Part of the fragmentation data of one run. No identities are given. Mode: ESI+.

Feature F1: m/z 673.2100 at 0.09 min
MZ, I
654.4365, 100
655.3530, 59
510.0305, 42
656.2803, 28
511.2575, 23
636.0979, 20
523.1216, 19
628.5146, 19
585.3882, 18
541.8535, 17
592.2794, 16
497.2929, 15
641.1637, 14
543.2958, 13
638.2222, 13
600.9125, 13
348.2178, 13
536.1747, 12
651.3397, 12
620.5760, 12
645.7560, 12
481.0634, 12
637.3824, 11
580.3514, 11
509.3382, 11
553.2919, 10
601.6993, 10
619.2849, 10
522.0434, 10
405.2482, 9
415.4095, 9
229.1666, 9
359.2145, 9
479.5000, 9
629.2942, 9
557.1920, 8

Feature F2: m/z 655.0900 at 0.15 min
MZ, I
637.2562, 100
636.2444, 71
645.0475, 21
610.2922, 19
638.3283, 16
425.1583, 10
509.2059, 10
510.2178, 10
596.3503, 9
527.3647, 9
541.2207, 9
608.2888, 9
539.2569, 8
626.2908, 8
491.2184, 7
513.1108, 7
439.2691, 7
523.3649, 7
609.2266, 7
582.2319, 7
583.2617, 7
594.2993, 7
611.3239, 6
467.3384, 6
580.3544, 6
619.3027, 6
566.3605, 5
499.1994, 5
481.1954, 5
498.2248, 5
581.3892, 5
567.3087, 5
538.1960, 5
579.5333, 5
628.4313, 5
554.1156, 5

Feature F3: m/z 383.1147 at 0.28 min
MZ, I
365.1721, 100
373.8330, 71
366.1318, 37
355.1064, 33
364.4417, 32
337.0732, 25
323.2065, 21
268.1206, 19
339.1533, 18
346.9976, 14
221.0732, 13
350.2378, 13
272.1487, 13
251.2094, 12
284.0645, 12
351.1859, 11
325.3501, 11
270.0588, 11
269.1344, 10
311.2252, 10
302.0756, 10
301.2157, 9
321.1913, 9
237.1116, 9
299.2182, 9
376.6909, 8
254.0712, 8
308.0950, 8
327.1530, 8
263.1874, 8
293.1022, 7
175.0980, 7
211.0284, 7
229.1199, 7
324.3631, 6
340.3098, 6

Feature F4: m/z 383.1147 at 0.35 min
MZ, I
365.2114, 100
373.8281, 91
364.3552, 36
366.1899, 31
355.1627, 27
337.1133, 25
323.0896, 19
270.1158, 18
346.9273, 16
311.0269, 16
339.1063, 16
351.1928, 15
268.1191, 15
271.9684, 14
292.9422, 14
221.0057, 12
374.7970, 12
350.2588, 12
269.1498, 12
325.2830, 11
308.2931, 11
321.1877, 11
251.1527, 10
336.1974, 10
284.1515, 9
211.0959, 9
348.0651, 8
327.0610, 8
173.1376, 8
301.9730, 8
251.9976, 7
326.3088, 7
255.0884, 7
353.2645, 7
282.1246, 7
299.1307, 7

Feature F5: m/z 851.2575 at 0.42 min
MZ, I
689.1619, 100
791.1656, 99
671.1643, 66
527.1500, 60
509.1259, 49
792.1445, 20
690.1483, 14
347.1409, 13
833.1844, 13
672.2410, 10
731.1716, 6
629.1853, 6
365.1919, 6
528.2761, 5
510.1139, 5
467.0977, 5

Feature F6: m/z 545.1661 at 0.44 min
MZ, I
527.2222, 100
526.1808, 57
528.3279, 36
484.9302, 36
536.5588, 28
501.3186, 20
535.6076, 16
397.4460, 15
500.3687, 12
425.1938, 12
413.4268, 11
416.2905, 11
399.3179, 11
417.1872, 10
487.5404, 9
456.2287, 9
454.8993, 9
509.2514, 9
488.9018, 8
533.5151, 8
517.2959, 8
472.4630, 8
486.4780, 8
513.3033, 7
381.2079, 7
443.5002, 7
430.2989, 7
431.2781, 7
286.1222, 7
383.8997, 7
429.3035, 7
516.2397, 6
446.1874, 6
452.6743, 6
499.2938, 6
515.0118, 6

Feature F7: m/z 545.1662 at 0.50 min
MZ, I
527.1879, 100
526.2047, 90
535.5626, 55
528.3179, 27
500.2392, 21
425.2225, 21
416.2548, 20
485.0956, 18
509.2133, 17
536.6657, 14
431.2320, 14
501.4133, 14
398.1550, 13
513.1832, 13
498.2844, 13
508.1081, 12
414.2801, 11
432.1971, 10
430.3146, 9
455.0030, 9
411.2856, 9
481.3167, 9
383.1703, 8
482.2464, 8
428.1933, 8
397.1519, 8
413.2277, 8
399.1550, 7
488.2685, 7
429.1726, 7
359.2562, 7
499.4035, 7
529.4719, 7
382.0889, 7
484.2144, 6
502.5740, 6

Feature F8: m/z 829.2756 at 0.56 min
MZ, I
810.3051, 100
811.2914, 48
784.3903, 14
792.3048, 9
713.2355, 8
743.2870, 8
766.4562, 7
699.1638, 7
819.4612, 7
714.4101, 7
723.2411, 7
812.3976, 7
666.1819, 6
696.5808, 6
695.2849, 6
715.4078, 6
682.4829, 6
600.2677, 6
798.6044, 6
700.2046, 6
582.1569, 6
697.3474, 5
656.5596, 5
742.5129, 5
709.4858, 5
753.3274, 5
614.2939, 5
783.4006, 5
797.2150, 5
738.4360, 4
585.2687, 4
567.2374, 4
806.3658, 4
785.3845, 4
712.3777, 4
782.2180, 4

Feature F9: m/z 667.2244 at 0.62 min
MZ, I
648.2804, 100
649.2865, 74
650.3365, 33
622.1549, 23
639.2107, 21
554.2177, 16
551.2012, 16
553.1918, 15
638.2151, 15
635.1019, 14
622.9227, 13
604.3739, 12
592.3979, 11
657.8885, 11
657.1293, 10
566.5234, 10
504.2304, 9
560.2662, 9
593.4224, 9
552.5142, 9
606.3174, 9
636.3354, 9
508.0609, 8
537.2578, 8
520.1284, 8
591.4080, 8
620.4766, 8
312.2256, 8
549.3356, 7
578.3951, 7
631.2598, 7
567.2004, 7
434.1599, 7
464.4339, 7
538.1808, 7
576.1321, 7

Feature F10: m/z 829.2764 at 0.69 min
MZ, I
810.3344, 100
811.2649, 57
792.1018, 14
812.3743, 11
792.9913, 10
783.8157, 10
784.5708, 9
666.2466, 8
797.2748, 8
682.3066, 8
713.3668, 8
600.3195, 8
743.4260, 8
738.3552, 8
785.4581, 8
715.3325, 8
723.1775, 7
696.3961, 7
671.2522, 7
819.4508, 6
700.2598, 6
612.6740, 6
796.3688, 6
657.8722, 6
697.2432, 5
587.7131, 5
695.4514, 5
728.7560, 5
665.4565, 5
602.2550, 5
614.3376, 5
740.6647, 5
656.1452, 5
454.3133, 4
800.6066, 4
585.4697, 4

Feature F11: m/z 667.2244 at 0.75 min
MZ, I
648.1967, 100
649.2383, 68
657.2778, 24
630.2348, 22
549.0023, 21
635.2855, 18
622.2076, 18
650.3531, 17
657.9432, 15
538.1674, 13
618.6926, 12
593.8721, 12
519.3940, 12
639.3635, 11
623.3173, 11
612.3282, 10
504.1133, 10
535.1858, 9
605.2112, 9
533.9844, 8
631.2700, 8
608.9775, 8
634.3550, 8
598.6648, 8
638.3770, 7
485.8044, 7
551.2076, 7
553.3137, 7
568.4981, 6
518.2311, 6
610.1907, 6
537.0275, 6
636.0998, 6
552.1931, 6
533.1846, 6
520.2087, 6

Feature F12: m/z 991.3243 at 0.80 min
MZ, I
972.2878, 100
973.3811, 67
828.2914, 20
974.4194, 19
946.4105, 18
945.7950, 16
968.4055, 13
963.4835, 12
833.1581, 12
929.2487, 11
954.5013, 11
829.1953, 11
947.2970, 10
955.2970, 10
909.0956, 10
971.6594, 10
927.3667, 10
857.4760, 10
827.3840, 9
665.4800, 9
959.1677, 9
854.7201, 9
893.3982, 8
845.2861, 8
648.2310, 8
711.3243, 8
727.4341, 8
918.0426, 7
901.1763, 7
858.4221, 7
953.8038, 7
668.3009, 7
844.1415, 7
811.1730, 7
875.4261, 7
873.0878, 7

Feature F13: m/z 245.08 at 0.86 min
MZ, I
227.0538, 100
85.9927, 62
226.0710, 33
228.0881, 30
235.7899, 30
199.0897, 28
217.0792, 28
128.9445, 19
200.0118, 14
147.1362, 11
213.0924, 10
120.0380, 9
148.0992, 9
185.0202, 9
129.9155, 8
203.0760, 8
132.0408, 7
83.9648, 7
166.9887, 5
170.9846, 5
175.1913, 4
197.9327, 4
88.0532, 4
154.9867, 4
139.1395, 4
215.2041, 3
202.0873, 3
71.9392, 3
182.9896, 3
187.1730, 3

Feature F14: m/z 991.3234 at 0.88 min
MZ, I
972.2478, 100
973.3402, 51
946.1740, 20
954.2649, 16
974.3032, 16
955.2866, 11
947.1655, 10
828.3026, 10
927.6947, 9
844.3057, 9
689.1553, 8
746.9720, 8
893.6407, 8
810.2478, 8
929.1534, 8
960.2134, 8
762.2828, 8
934.5414, 8
901.4388, 8
899.9460, 7
958.1123, 7
909.0511, 7
691.9792, 7
930.1188, 6
648.3008, 6
748.0923, 6
841.4521, 6
882.8818, 6
968.1951, 6
948.0013, 6
875.4247, 6
931.4733, 6
843.3525, 6
941.2510, 6
889.7953, 6
759.4553, 6

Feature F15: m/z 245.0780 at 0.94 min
MZ, I
227.0847, 100
85.9738, 69
236.1784, 60
226.1070, 41
228.1228, 26
199.0123, 24
128.9965, 18
217.0651, 17
185.0388, 14
132.0627, 13
147.0426, 9
214.7656, 9
130.0702, 7
209.1541, 6
148.0719, 6
191.1727, 6
184.0196, 5
181.0044, 5
170.0919, 4
171.0471, 4
210.1174, 4
186.8417, 4
116.0785, 3
191.8440, 3
154.0042, 3

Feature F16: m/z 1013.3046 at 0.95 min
MZ, I
953.1940, 100
851.1737, 86
689.1836, 60
833.1898, 48
954.1786, 38
671.1724, 37
509.1269, 27
852.2661, 24
527.1539, 20
834.1786, 15
690.2662, 15
995.1460, 11
672.2468, 9
893.1807, 8
791.1893, 6
347.0686, 6
629.1801, 5
510.2529, 5
996.1560, 4
528.2387, 3

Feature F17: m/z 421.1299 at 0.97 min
MZ, I
321.0623, 100
403.1341, 48
411.4960, 47
402.1906, 41
412.3806, 24
146.9688, 15
404.1960, 15
173.1039, 10
377.1840, 10
201.0089, 8
220.9962, 8
240.1035, 8
385.1288, 7
376.2307, 7
375.2708, 6
203.0155, 6
316.1573, 6
389.1983, 6
259.0672, 6
397.9583, 6
347.1226, 5
363.3979, 5
384.2310, 5
349.1545, 5
374.2169, 5
405.3115, 4
414.3772, 4
393.2878, 4
388.2415, 4
362.3053, 4
398.8962, 4
128.9540, 4
356.9714, 4
288.0779, 4
390.1769, 4
356.2583, 4

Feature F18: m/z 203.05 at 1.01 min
MZ, I
184.9648, 100
157.0516, 48
86.0123, 35
194.0277, 25
142.9715, 23
131.9083, 22
128.9447, 15
115.9428, 14
175.0135, 13
170.8888, 13
112.9491, 7
186.0521, 7
161.0044, 6
158.9674, 4
146.9823, 4
133.0522, 3

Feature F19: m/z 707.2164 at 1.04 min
MZ, I
688.3573, 100
689.2415, 56
587.1866, 18
662.4078, 17
502.1263, 14
591.3474, 14
601.1903, 13
616.9647, 11
697.3639, 11
525.3042, 11
545.1772, 11
578.2764, 11
507.3577, 10
593.2590, 9
477.4817, 9
660.3505, 9
647.2499, 9
648.4009, 9
444.0419, 9
558.4094, 9
559.2828, 9
670.1194, 8
675.6147, 8
687.6749, 7
547.2137, 7
496.1738, 7
671.1765, 7
645.3484, 7
663.9102, 7
632.3552, 7
690.3257, 7
531.3402, 7
598.9602, 7
621.3965, 7
464.4697, 7
684.5160, 6

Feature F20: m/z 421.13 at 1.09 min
MZ, I
321.0617, 100
411.4783, 52
403.1242, 50
402.1725, 45
412.3665, 25
146.9581, 16
404.1030, 13
376.2962, 10
173.0206, 10
377.2006, 9
240.1353, 8
385.1060, 8
259.0723, 7
201.1036, 7
375.2123, 7
389.2856, 6
316.0677, 6
203.0520, 6
221.0424, 6
347.1794, 5
384.1150, 5
398.9036, 5
356.1558, 5
363.9790, 4
306.2328, 4
349.2085, 4
274.0661, 4
388.2208, 4
129.1065, 4
346.3165, 4
356.9730, 4
391.0862, 4
331.1248, 4
263.1176, 4
288.1729, 4
314.9661, 4

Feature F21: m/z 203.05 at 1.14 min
MZ, I
184.9745, 100
85.9241, 65
157.0826, 54
131.9686, 44
193.9489, 32
115.9299, 26
142.9099, 25
174.8857, 18
129.0144, 18
69.8813, 14
160.9356, 11
186.0105, 9
112.9774, 7
170.9722, 7
158.1907, 5
130.0491, 5
158.9641, 5
132.9536, 4
166.0880, 4
147.0411, 3

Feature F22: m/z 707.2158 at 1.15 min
MZ, I
688.3210, 100
689.1980, 46
675.4348, 18
502.2841, 13
607.1157, 13
662.4255, 12
684.0822, 11
559.1929, 10
578.4086, 10
587.3563, 9
697.6229, 9
507.3214, 8
591.5098, 8
425.2085, 7
521.1772, 7
573.3785, 7
463.2189, 7
646.2617, 7
619.2468, 7
560.4615, 7
592.4829, 7
575.3230, 7
671.2821, 6
544.1209, 6
564.9869, 6
550.0662, 6
678.3867, 6
660.2501, 6
447.1732, 6
599.2400, 6
647.2116, 6
472.1033, 6
525.2454, 5
624.3373, 5
652.6006, 5
376.3183, 5

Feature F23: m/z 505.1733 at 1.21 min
MZ, I
487.1894, 100
496.1083, 40
486.2596, 26
283.0882, 19
488.1404, 16
391.2180, 14
281.1451, 14
469.2254, 11
477.3631, 11
376.2239, 9
497.1110, 9
417.1245, 8
461.2696, 8
460.5482, 8
375.3929, 8
374.2457, 8
442.1897, 8
473.2810, 7
282.2058, 7
358.0630, 7
449.2522, 7
445.0997, 7
389.1556, 6
400.1052, 6
372.3262, 6
373.2409, 6
342.9990, 6
493.4128, 6
492.7994, 6
263.1901, 6
331.2444, 5
359.1570, 5
472.3455, 5
463.7195, 5
431.3846, 5
371.2275, 5

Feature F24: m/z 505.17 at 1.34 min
MZ, I
487.2325, 100
496.3161, 52
486.1710, 38
488.1322, 20
391.1644, 19
495.3540, 15
376.2487, 14
283.1083, 13
458.9684, 12
469.1241, 12
373.2386, 12
461.3191, 11
358.2756, 11
389.3280, 11
424.5059, 10
280.8370, 10
340.2490, 9
263.1353, 9
492.3761, 9
391.9976, 9
446.9420, 8
460.2710, 8
288.1666, 8
331.0287, 8
343.1199, 8
258.1562, 8
443.2961, 7
245.0911, 7
416.9941, 7
281.9596, 7
372.3615, 7
473.4044, 7
468.3450, 7
441.3923, 7
244.1778, 6
375.1667, 6

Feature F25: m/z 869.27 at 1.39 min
MZ, I
850.2870, 100
808.1196, 93
851.2799, 65
706.1616, 52
809.2080, 51
707.2365, 36
688.0357, 23
824.3406, 16
705.2222, 15
807.2916, 15
672.1796, 14
689.1584, 14
544.0865, 13
525.2838, 12
852.2218, 11
543.2213, 11
687.0367, 11
526.2555, 8
832.3619, 7
838.4133, 7
806.0544, 6
527.2604, 6
825.4426, 6
837.2817, 6
810.2391, 6
833.3627, 6
794.2958, 6
729.8502, 6
846.5055, 5
739.1740, 5
748.3036, 5
703.2150, 5
787.6895, 5
768.5127, 5
845.6031, 5
542.4014, 5

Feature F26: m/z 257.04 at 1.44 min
MZ, I
239.0596, 100
247.8987, 40
240.1448, 30
238.0217, 26
197.0354, 22
195.9184, 15
210.1288, 10
156.0243, 6
211.1555, 6
213.1141, 5
214.1047, 5
129.0414, 5
229.1849, 4
87.9150, 4
228.2025, 4
250.7705, 4
199.1703, 4
224.0755, 4
185.0121, 4
109.8837, 4
159.0797, 4
221.2180, 4
241.1818, 4
200.1163, 3
167.1157, 3
198.0969, 3
102.9392, 3
222.0332, 3
83.8898, 3

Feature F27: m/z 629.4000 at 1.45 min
MZ, I
569.1067, 100
611.2197, 93
610.2855, 86
467.1551, 80
509.0594, 76
612.2065, 35
619.4766, 34
347.0729, 23
584.3735, 17
513.3060, 16
593.2336, 16
541.2530, 15
481.3395, 14
570.2145, 13
500.2684, 13
540.1008, 12
510.0950, 12
592.3598, 12
497.3260, 12
515.2950, 12
384.2598, 11
464.1880, 10
586.3362, 10
399.9953, 10
567.3152, 10
369.1541, 10
514.4901, 9
305.1970, 9
566.2790, 9
585.2931, 9
621.4662, 8
547.4904, 8
620.5692, 8
564.2287, 8
482.1425, 8
465.3182, 8

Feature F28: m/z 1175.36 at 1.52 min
MZ, I
1115.1967, 100
1013.1948, 70
851.2043, 47
995.2216, 40
833.1970, 29
689.2771, 23
671.1866, 22
509.1250, 11
1055.1879, 9
1157.3052, 7
953.3145, 6
791.2858, 5
527.1923, 5

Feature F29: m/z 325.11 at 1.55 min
MZ, I
307.0987, 100
279.1140, 66
315.8850, 61
308.0737, 32
281.1209, 32
297.1957, 23
212.0354, 22
293.2085, 21
165.9995, 19
252.0508, 17
287.1198, 16
265.1221, 15
226.0421, 15
249.9811, 14
211.0899, 14
243.1318, 13
251.0752, 12
242.2894, 12
267.1469, 12
254.1323, 11
309.0148, 10
268.1959, 10
280.1736, 9
258.2632, 9
319.0491, 9
263.1214, 9
318.3821, 9
313.1242, 9
296.3137, 9
295.1843, 8
282.1635, 8
292.1467, 8
289.1227, 8
225.0480, 7
237.2062, 7
210.1083, 7

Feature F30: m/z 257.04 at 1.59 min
MZ, I
239.0912, 100
248.2961, 35
238.0833, 23
197.0990, 19
240.2065, 18
211.1096, 13
196.0489, 11
209.9141, 8
214.1403, 7
184.0428, 6
214.9935, 6
128.9475, 6
228.0156, 6
167.1081, 5
110.0351, 5
185.0135, 5
225.0816, 4
156.0397, 4
229.2902, 4
227.1671, 4
87.9965, 3
234.2577, 3
190.8771, 3
195.1311, 3
123.0347, 3
85.9124, 3
149.0851, 3
102.9970, 3
147.1834, 3

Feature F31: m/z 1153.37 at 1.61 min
MZ, I
1134.2389, 100
1135.6842, 86
1135.0055, 82
1137.3085, 65
1103.6799, 50
1120.7017, 46
932.7699, 38
729.3805, 36
1088.7753, 36
1087.9547, 34
1058.9037, 31
1031.4065, 29
746.4092, 27
1067.6672, 26
995.0184, 25
1005.4818, 24
334.2245, 24
909.9945, 24
966.5582, 23
1078.5602, 22
738.7455, 21
836.6041, 21
1065.6143, 21
941.7443, 21
812.2510, 19
1123.3337, 19
516.4732, 19
1006.6201, 18
796.6063, 17
1034.9362, 17
709.0958, 17
997.6538, 16
1122.0875, 16
1066.5820, 15
622.5470, 15
815.7990, 14

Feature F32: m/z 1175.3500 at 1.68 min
MZ, I
1115.1907, 100
1013.1907, 73
851.2059, 52
995.2759, 40
833.1870, 30
689.1685, 26
671.1768, 23
509.1295, 12
1055.2548, 9
1157.2061, 9
953.2928, 6
527.2510, 6
791.1902, 5

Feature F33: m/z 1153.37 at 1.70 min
MZ, I
1135.2339, 100
1071.7648, 55
1134.3868, 49
990.8733, 28
1117.2502, 25
829.9786, 25
995.4690, 24
1006.5017, 22
711.1521, 21
1107.9913, 16
1136.2899, 16
1097.7657, 15
1024.3601, 15
517.4429, 14
596.4340, 14
963.0853, 14
1035.6021, 14
721.4729, 14
1010.9282, 14
1109.4889, 13
1122.3043, 13
1004.5884, 13
553.4898, 13
487.3156, 13
1032.7806, 12
909.2540, 12
1030.4073, 11
1104.0544, 11
996.4603, 11
735.5334, 11
959.3796, 11
543.0933, 11
743.1467, 11
609.3031, 10
952.3582, 10
947.9293, 10

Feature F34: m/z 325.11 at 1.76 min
MZ, I
307.0521, 100
279.1038, 49
316.2156, 35
308.1365, 27
297.0692, 16
166.0405, 15
318.8748, 15
281.1629, 14
225.8844, 13
250.2148, 13
267.1613, 13
212.0790, 12
309.9031, 10
309.0397, 10
288.9462, 9
264.9559, 9
293.2907, 9
253.0972, 9
211.0553, 8
251.9541, 7
295.9477, 7
251.1082, 7
238.9494, 7
295.1866, 6
272.1833, 6
194.0161, 6
268.0168, 6
209.0941, 6
195.0958, 6
242.1909, 6
208.0698, 5
235.0387, 5
254.0560, 5
280.1123, 5
243.0583, 5
258.1230, 5

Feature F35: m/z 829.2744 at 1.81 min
MZ, I
811.2961, 100
812.2777, 51
785.1788, 23
813.2181, 19
668.1444, 19
714.3004, 18
786.1293, 13
627.2684, 13
506.4455, 13
683.2451, 12
794.4161, 12
587.3280, 12
797.2224, 11
799.3147, 11
771.6959, 10
740.2900, 10
715.3263, 10
767.1840, 9
682.0782, 9
724.3317, 9
586.6639, 9
667.2960, 9
808.0209, 9
666.4052, 9
613.1699, 9
700.7870, 9
801.8907, 9
769.2113, 8
585.4176, 8
749.9159, 7
425.1804, 7
598.8688, 7
749.2620, 7
821.0156, 7
551.2310, 7
671.5820, 7

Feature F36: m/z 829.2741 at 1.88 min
MZ, I
811.2635, 100
812.3369, 74
785.3718, 20
749.1633, 14
793.2992, 13
786.2413, 13
813.4603, 12
668.3005, 11
794.3594, 10
683.3611, 10
425.2903, 8
587.2720, 8
697.4572, 8
767.2834, 8
807.6359, 8
797.4160, 8
712.3435, 7
613.2449, 7
617.2015, 7
716.4470, 7
820.6993, 7
739.3170, 7
667.3427, 6
801.4592, 6
595.5128, 6
701.4441, 6
772.7740, 6
506.4149, 6
588.1891, 5
614.3646, 5
681.7655, 5
559.9324, 5
775.2097, 5
721.3937, 5
784.2191, 5
664.2083, 5

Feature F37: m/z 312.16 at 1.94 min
MZ, I
294.1519, 100
280.1603, 32
295.1590, 32
303.7725, 28
266.1222, 25
284.1801, 22
252.1526, 18
239.9861, 18
302.8840, 18
222.1650, 17
268.1178, 16
277.1652, 13
293.3558, 12
227.0698, 11
213.1700, 11
296.7976, 10
215.0750, 9
238.1270, 9
129.0036, 8
299.8775, 8
265.3329, 7
250.2642, 7
248.1270, 7
282.1934, 7
255.9403, 7
183.1442, 6
251.0081, 6
229.2294, 6
267.2730, 6
226.1444, 6
285.0198, 6
195.1056, 6
197.1059, 5
166.1240, 5
232.0538, 5
269.0594, 5

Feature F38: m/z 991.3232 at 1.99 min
MZ, I
974.3138, 100
973.2974, 69
830.3340, 46
810.7429, 42
648.6008, 39
910.5039, 26
486.4489, 21
975.3385, 21
749.3710, 21
893.1432, 21
948.4231, 20
829.1165, 19
947.3829, 18
911.2032, 15
955.1715, 15
668.0844, 15
956.3149, 14
667.1682, 13
587.3336, 12
763.2355, 11
658.3859, 11
671.3282, 11
833.2288, 10
978.9218, 10
690.3856, 10
964.6290, 9
929.0181, 9
911.9562, 9
425.3357, 9
818.2826, 9
858.4132, 8
863.5278, 8
873.1061, 8
902.4734, 8
828.3538, 8
859.2821, 8

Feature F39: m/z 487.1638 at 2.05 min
MZ, I
468.2405, 100
469.2805, 69
477.4845, 44
478.2870, 41
355.2056, 25
474.7495, 17
372.9742, 17
442.1505, 17
424.3491, 16
371.2520, 16
451.3516, 16
470.3235, 15
245.1007, 15
427.3073, 15
258.1548, 14
415.1802, 13
443.2164, 12
455.7097, 11
272.1136, 11
387.2738, 11
340.2860, 10
358.2670, 10
367.2835, 10
397.2455, 10
398.3423, 10
337.2667, 10
339.2120, 9
369.1350, 9
441.2351, 9
240.1054, 9
422.0291, 9
276.1315, 8
396.3490, 8
324.2845, 8
407.2392, 8
456.9663, 8

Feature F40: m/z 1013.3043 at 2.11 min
MZ, I
953.2061, 100
851.1991, 78
689.1875, 58
833.1891, 44
954.1936, 37
671.1929, 35
852.1879, 26
509.1570, 24
527.1735, 20
690.2007, 16
834.1708, 16
955.1899, 11
995.1827, 10
672.1802, 9
853.3065, 8
893.1951, 7
347.0863, 6
629.1660, 5
791.2019, 5
510.2012, 5
996.2084, 4
835.2585, 4
528.1943, 4
691.2557, 3

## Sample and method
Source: Ralstonia solanacearum
Mass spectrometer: LTQ FT
Strain: K60-1
Treatment: monoculture (grown alone)
Extract: acetonitrile:water
Title: Peanut Pathogen Interactions
